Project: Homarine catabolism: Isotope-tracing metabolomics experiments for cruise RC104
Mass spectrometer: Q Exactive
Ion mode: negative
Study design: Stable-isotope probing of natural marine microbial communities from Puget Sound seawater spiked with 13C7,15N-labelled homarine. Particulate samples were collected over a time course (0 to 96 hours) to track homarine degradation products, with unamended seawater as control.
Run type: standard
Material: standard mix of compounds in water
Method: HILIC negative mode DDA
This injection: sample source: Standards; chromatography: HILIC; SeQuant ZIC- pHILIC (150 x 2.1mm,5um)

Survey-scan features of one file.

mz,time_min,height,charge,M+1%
114.9351,0.06,6.1e4,-,-
126.9039,0.06,4.7e4,-,-
67.0289,0.06,3.5e4,-,-
123.9009,0.06,3.4e4,-,-
148.0618,0.06,3.3e4,-,-
98.9325,0.06,3.3e4,-,-
203.0931,0.06,2.7e4,-,-
80.0105,0.10,5.5e4,-,-
61.0362,0.13,4.3e4,-,-
212.3624,0.13,1.7e4,-,-
167.9517,0.14,1.3e4,-,-
135.0347,0.18,1.2e4,-,-
212.0266,0.23,1.8e4,-,-
313.9096,0.25,1.1e4,-,-
265.1573,0.27,1.4e4,-,-
98.9656,0.27,1.1e4,-,-
178.9332,0.32,1.3e4,-,-
377.9827,0.34,1.5e4,-,-
117.0447,0.34,1.2e4,-,-
130.9301,0.34,1.2e4,-,-
294.1793,0.36,2.1e4,-,-
61.0168,0.38,6.5e4,-,-
101.0344,0.38,1.7e4,-,-
198.9538,0.38,1.4e4,-,-
211.9117,0.40,3.2e4,-,-
167.9517,0.40,1.2e4,-,-
121.0283,0.43,2.1e4,-,-
90.9322,0.43,2.0e4,-,-
204.0882,0.43,1.1e4,-,-
171.0192,0.45,1.3e4,-,-
211.2793,0.50,3.1e4,-,-
61.0363,0.50,2.8e4,-,-
148.0618,0.52,1.9e4,-,-
248.9730,0.56,1.6e4,-,-
145.9696,0.56,1.1e4,-,-
212.8729,0.58,5.5e4,-,-
212.1328,0.58,3.2e4,-,-
210.0778,0.58,2.1e4,-,-
212.1230,0.58,1.8e4,-,-
188.0570,0.58,1.6e4,-,-
